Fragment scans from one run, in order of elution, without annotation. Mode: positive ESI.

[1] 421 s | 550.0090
Ion m/z | int
---: | ---:
74.9346 | 31
88.9538 | 37
90.9505 | 67
108.9591 | 46
115.9614 | 61
133.9719 | 97
151.9829 | 100
245.9405 | 39
246.9223 | 28
250.9147 | 27

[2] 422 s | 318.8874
Ion m/z | int
---: | ---:
128.9415 | 14
129.9786 | 16
131.9766 | 15
136.9523 | 24
198.8589 | 35
208.8865 | 15
214.8713 | 14
216.8664 | 100
244.8651 | 15
272.8553 | 27

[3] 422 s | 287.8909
Ion m/z | int
---: | ---:
90.9512 | 30
108.9623 | 22
167.0576 | 67
180.8931 | 40
198.9017 | 77
215.9024 | 63
216.9201 | 21
226.8938 | 100
231.0808 | 23
246.8655 | 22

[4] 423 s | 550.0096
Ion m/z | int
---: | ---:
90.9479 | 33
95.0116 | 25
115.9635 | 40
133.9717 | 100
151.9843 | 22
184.9497 | 22
247.9337 | 71
321.9293 | 36
526.9953 | 41
527.5007 | 20

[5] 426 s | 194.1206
Ion m/z | int
---: | ---:
90.9487 | 9
107.0519 | 55
109.9608 | 26
110.9100 | 11
135.0455 | 100
146.9467 | 12
150.9910 | 8
152.9138 | 15
154.9597 | 8
188.9232 | 12

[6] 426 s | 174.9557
Ion m/z | int
---: | ---:
84.9636 | 12
86.0625 | 12
90.9043 | 26
92.9011 | 100
110.9139 | 13
116.9780 | 18
128.9256 | 24
133.9300 | 43
151.9381 | 29
163.9857 | 12

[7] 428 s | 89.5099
Ion m/z | int
---: | ---:
74.9932 | 4
76.0011 | 3
78.0029 | 7
84.0055 | 10
85.0078 | 4
86.0095 | 6
87.0075 | 100

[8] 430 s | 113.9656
Ion m/z | int
---: | ---:
90.9496 | 100
100.9452 | 12
108.9600 | 42
113.9651 | 4

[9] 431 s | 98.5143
Ion m/z | int
---: | ---:
74.9992 | 7
78.0014 | 10
86.0168 | 11
86.9898 | 8
87.0063 | 31
88.9551 | 12
90.9493 | 63
93.9987 | 5
95.0151 | 7
96.0121 | 100

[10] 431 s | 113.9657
Ion m/z | int
---: | ---:
90.9496 | 100
100.9455 | 12
108.9599 | 45
113.9657 | 4

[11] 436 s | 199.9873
Ion m/z | int
---: | ---:
90.9494 | 58
113.9666 | 39
114.9735 | 35
117.9364 | 34
125.9652 | 71
128.9524 | 77
131.9750 | 34
135.9475 | 56
146.9638 | 100
148.9794 | 40

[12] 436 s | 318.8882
Ion m/z | int
---: | ---:
74.9554 | 25
90.9494 | 63
134.0968 | 24
136.9507 | 31
214.8773 | 30
216.8672 | 100
244.8631 | 56
254.8472 | 23
272.8568 | 52
295.8723 | 25

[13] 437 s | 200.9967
Ion m/z | int
---: | ---:
90.9483 | 70
114.9725 | 42
125.9626 | 100
128.9550 | 24
130.9697 | 24
131.9718 | 20
132.9644 | 23
146.9660 | 26
153.9569 | 25
155.9783 | 50

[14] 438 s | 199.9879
Ion m/z | int
---: | ---:
90.9509 | 53
97.0088 | 26
100.9449 | 22
108.9571 | 36
123.9720 | 18
125.9628 | 100
126.9635 | 21
135.9477 | 40
146.9608 | 60
153.9562 | 32

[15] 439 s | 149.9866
Ion m/z | int
---: | ---:
85.9493 | 14
90.9047 | 100
91.0585 | 18
107.9435 | 9
108.9162 | 51
110.9411 | 11
118.9113 | 13
126.9255 | 39
126.9991 | 17
134.9781 | 17

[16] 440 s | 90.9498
Ion m/z | int
---: | ---:
78.9957 | 77
87.0078 | 100
88.0290 | 89
88.0710 | 27
90.9487 | 76

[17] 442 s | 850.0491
Ion m/z | int
---: | ---:
133.9710 | 14
182.9713 | 11
245.9377 | 24
266.9336 | 11
319.9326 | 16
320.9159 | 11
655.9792 | 15
675.9865 | 15
808.0005 | 100
809.0153 | 23

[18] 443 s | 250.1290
Ion m/z | int
---: | ---:
97.9736 | 37
121.0157 | 21
123.9962 | 35
137.0094 | 53
151.9836 | 32
155.0210 | 26
171.0166 | 100
186.9314 | 29
202.9707 | 46
244.9571 | 27

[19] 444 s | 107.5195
Ion m/z | int
---: | ---:
86.0094 | 37
87.0067 | 35
88.9537 | 17
90.9514 | 36
95.0146 | 100
97.0137 | 20

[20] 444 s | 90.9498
Ion m/z | int
---: | ---:
76.5150 | 100
76.9961 | 9
84.5004 | 44
85.0047 | 69
87.5080 | 100
90.9511 | 75

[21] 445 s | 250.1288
Ion m/z | int
---: | ---:
90.9507 | 65
106.9665 | 32
113.9640 | 38
133.9731 | 56
151.9812 | 34
171.0192 | 100
184.9567 | 32
202.9626 | 56
224.9590 | 38
244.9706 | 38

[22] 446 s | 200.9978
Ion m/z | int
---: | ---:
90.9486 | 100
108.9595 | 73
128.9515 | 27
131.9747 | 60
132.9677 | 30
135.9486 | 66
146.9624 | 33
149.9877 | 63
153.9577 | 52
158.9593 | 20

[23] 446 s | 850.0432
Ion m/z | int
---: | ---:
185.9514 | 7
245.9397 | 17
318.9182 | 7
359.9475 | 7
523.9578 | 7
563.9590 | 7
675.9800 | 20
808.0022 | 100
809.0033 | 24
850.0461 | 9

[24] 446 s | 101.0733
Ion m/z | int
---: | ---:
89.0064 | 12
90.9498 | 100
98.0077 | 23

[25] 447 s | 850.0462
Ion m/z | int
---: | ---:
175.9932 | 15
212.9227 | 15
234.9646 | 14
245.9358 | 34
359.9420 | 14
451.9568 | 14
675.9873 | 27
807.9987 | 100
809.0089 | 24
850.0496 | 15

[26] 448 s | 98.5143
Ion m/z | int
---: | ---:
78.0029 | 4
86.0125 | 3
87.0067 | 56
87.0412 | 2
87.0718 | 2
90.9498 | 33
93.0144 | 6
94.0090 | 4
95.0142 | 14
96.0113 | 100

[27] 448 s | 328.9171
Ion m/z | int
---: | ---:
118.9426 | 10
198.9023 | 37
201.8698 | 11
208.8852 | 21
214.8935 | 20
215.9055 | 25
224.9035 | 15
226.8942 | 100
246.8617 | 11
282.8827 | 37

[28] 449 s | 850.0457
Ion m/z | int
---: | ---:
175.9897 | 8
245.9360 | 21
328.9639 | 8
400.9518 | 8
431.9417 | 9
451.9573 | 8
563.9541 | 8
675.9839 | 18
808.0045 | 100
809.0089 | 21

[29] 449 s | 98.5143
Ion m/z | int
---: | ---:
74.9991 | 3
75.9957 | 2
85.0040 | 2
87.0067 | 63
88.9537 | 8
90.9497 | 58
92.9616 | 2
95.0157 | 10
96.0113 | 100
97.0111 | 3

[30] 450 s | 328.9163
Ion m/z | int
---: | ---:
180.8913 | 37
190.8750 | 19
198.9016 | 74
208.8840 | 22
214.8912 | 29
215.9019 | 37
224.8998 | 22
226.8940 | 100
254.8929 | 20
282.8836 | 27

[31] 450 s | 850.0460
Ion m/z | int
---: | ---:
245.9409 | 41
248.9149 | 18
319.9362 | 19
333.6817 | 13
431.9415 | 25
451.9478 | 19
543.9697 | 31
675.9797 | 26
808.0013 | 100
809.0134 | 21

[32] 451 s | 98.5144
Ion m/z | int
---: | ---:
74.9998 | 3
86.0103 | 6
87.0066 | 64
87.9534 | 2
88.0081 | 2
90.9495 | 71
93.0104 | 5
94.0074 | 4
95.0158 | 5
96.0111 | 100

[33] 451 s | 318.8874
Ion m/z | int
---: | ---:
90.9493 | 26
113.9662 | 21
198.8537 | 82
215.9032 | 34
216.8672 | 100
218.8450 | 15
231.8960 | 21
244.8641 | 67
256.8857 | 17
272.8581 | 56

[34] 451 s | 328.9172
Ion m/z | int
---: | ---:
180.8906 | 23
190.8754 | 17
198.9012 | 38
208.8857 | 35
213.8870 | 15
214.9002 | 32
215.9010 | 25
226.8958 | 100
254.8885 | 14
282.8881 | 15

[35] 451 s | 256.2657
Ion m/z | int
---: | ---:
88.9707 | 19
113.9594 | 12
134.9816 | 24
136.9553 | 13
138.9724 | 21
144.9607 | 12
171.0160 | 16
192.9650 | 14
202.9705 | 25
256.2654 | 100

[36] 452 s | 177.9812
Ion m/z | int
---: | ---:
84.0530 | 11
90.9482 | 17
91.0573 | 100
105.0478 | 12
108.9625 | 35
118.9701 | 16
133.0791 | 14
133.9951 | 10
136.9477 | 10
148.9785 | 11

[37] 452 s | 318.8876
Ion m/z | int
---: | ---:
90.9505 | 23
97.9701 | 15
131.9765 | 28
136.9544 | 22
198.8521 | 30
216.8678 | 100
242.8634 | 16
244.8616 | 68
271.8531 | 13
272.8544 | 44

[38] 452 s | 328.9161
Ion m/z | int
---: | ---:
97.9708 | 10
164.8960 | 12
180.8888 | 26
190.8756 | 16
198.8980 | 46
208.8854 | 28
215.9014 | 28
224.9017 | 14
226.8962 | 100
282.8860 | 21

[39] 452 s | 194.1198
Ion m/z | int
---: | ---:
104.9643 | 19
107.0529 | 99
108.9577 | 20
124.9637 | 13
131.9596 | 19
135.0475 | 100
149.1135 | 17
150.9400 | 31
166.9606 | 17
194.1186 | 42

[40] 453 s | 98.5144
Ion m/z | int
---: | ---:
85.0080 | 9
87.0064 | 87
87.1132 | 9
88.9548 | 7
89.9414 | 5
90.9491 | 46
93.0057 | 8
93.0840 | 4
96.0117 | 100
97.0079 | 12

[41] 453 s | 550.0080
Ion m/z | int
---: | ---:
74.9346 | 21
90.9494 | 51
95.0123 | 27
115.9595 | 48
133.9720 | 100
151.9848 | 27
185.9512 | 21
247.9328 | 42
250.9163 | 22
526.9891 | 27

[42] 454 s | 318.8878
Ion m/z | int
---: | ---:
74.9541 | 25
90.9476 | 26
131.9727 | 21
158.1067 | 21
198.8571 | 43
216.8667 | 81
244.8618 | 37
254.8484 | 30
272.8568 | 100
274.8550 | 33

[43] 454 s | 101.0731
Ion m/z | int
---: | ---:
90.0014 | 9
90.9501 | 100
99.0087 | 8

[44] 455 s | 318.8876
Ion m/z | int
---: | ---:
90.9048 | 36
90.9499 | 39
97.9695 | 47
108.9604 | 47
131.9759 | 61
198.8576 | 52
216.8627 | 100
244.8607 | 70
272.8543 | 70
295.8748 | 36

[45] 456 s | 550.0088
Ion m/z | int
---: | ---:
74.9354 | 19
90.9517 | 31
110.9551 | 17
115.9620 | 35
133.9706 | 100
151.9831 | 32
245.9443 | 17
247.9330 | 34
453.9472 | 22
538.4986 | 19

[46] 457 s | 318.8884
Ion m/z | int
---: | ---:
131.9763 | 18
136.9546 | 34
198.8570 | 23
208.8889 | 20
215.9018 | 39
216.8647 | 53
218.8677 | 19
244.8627 | 100
246.8565 | 17
272.8560 | 34

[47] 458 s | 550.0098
Ion m/z | int
---: | ---:
74.9366 | 16
90.9500 | 40
115.9603 | 29
126.9694 | 16
133.9716 | 100
151.9799 | 33
247.9370 | 30
266.9266 | 23
321.9291 | 17
526.9961 | 22

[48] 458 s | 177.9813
Ion m/z | int
---: | ---:
88.9562 | 12
90.9492 | 36
91.0564 | 100
96.0736 | 11
108.9588 | 16
117.9408 | 12
119.0526 | 63
119.9373 | 10
135.9456 | 17
153.9428 | 14

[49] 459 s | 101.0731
Ion m/z | int
---: | ---:
78.9958 | 9
90.9486 | 100
98.0111 | 18

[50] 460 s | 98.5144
Ion m/z | int
---: | ---:
77.0052 | 4
77.9996 | 6
84.0061 | 10
84.0308 | 6
86.0413 | 6
87.0067 | 60
90.9501 | 74
95.0150 | 10
96.0111 | 100
97.0123 | 8

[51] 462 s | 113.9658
Ion m/z | int
---: | ---:
90.9497 | 100
100.9451 | 12
108.9604 | 43

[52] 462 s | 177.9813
Ion m/z | int
---: | ---:
91.0568 | 100
95.9504 | 6
112.9086 | 7
113.9674 | 10
118.0424 | 9
118.9403 | 7
119.0522 | 20
122.9084 | 11
125.9621 | 14
131.9761 | 11

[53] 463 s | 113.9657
Ion m/z | int
---: | ---:
90.9499 | 100
100.9456 | 12
108.9599 | 47
113.9661 | 3

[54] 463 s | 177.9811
Ion m/z | int
---: | ---:
81.0503 | 12
91.0556 | 100
95.0180 | 12
116.9777 | 32
119.0505 | 37
131.9754 | 14
135.9271 | 11
136.1146 | 11
149.9828 | 23
150.9899 | 11

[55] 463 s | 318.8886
Ion m/z | int
---: | ---:
113.9684 | 33
131.9737 | 27
159.9700 | 37
198.8554 | 71
200.8505 | 25
216.8639 | 76
218.8615 | 36
244.8612 | 30
272.8567 | 100
274.8510 | 22

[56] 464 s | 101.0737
Ion m/z | int
---: | ---:
90.9491 | 100
95.9515 | 8
97.0117 | 19
99.0100 | 19

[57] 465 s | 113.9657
Ion m/z | int
---: | ---:
90.9497 | 100
100.9455 | 14
108.9601 | 55
113.9654 | 4

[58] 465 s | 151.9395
Ion m/z | int
---: | ---:
100.0287 | 62
105.0065 | 52
106.9658 | 62
108.9617 | 100
110.9147 | 64
113.9670 | 53
118.9554 | 89
125.1111 | 64
146.9337 | 58
151.9392 | 92

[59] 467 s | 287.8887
Ion m/z | int
---: | ---:
90.9484 | 12
149.0467 | 26
197.0658 | 12
197.8983 | 14
208.8836 | 30
213.8849 | 11
216.9081 | 15
226.1014 | 12
226.8915 | 100
282.8850 | 24

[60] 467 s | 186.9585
Ion m/z | int
---: | ---:
95.9519 | 15
97.9679 | 16
113.9648 | 15
118.9454 | 65
118.9683 | 64
119.9747 | 32
131.9765 | 17
132.9802 | 15
136.9535 | 100
154.9654 | 27

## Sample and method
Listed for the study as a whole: Mus musculus, Trypanosoma cruzi
Acquired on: maXis
Preparation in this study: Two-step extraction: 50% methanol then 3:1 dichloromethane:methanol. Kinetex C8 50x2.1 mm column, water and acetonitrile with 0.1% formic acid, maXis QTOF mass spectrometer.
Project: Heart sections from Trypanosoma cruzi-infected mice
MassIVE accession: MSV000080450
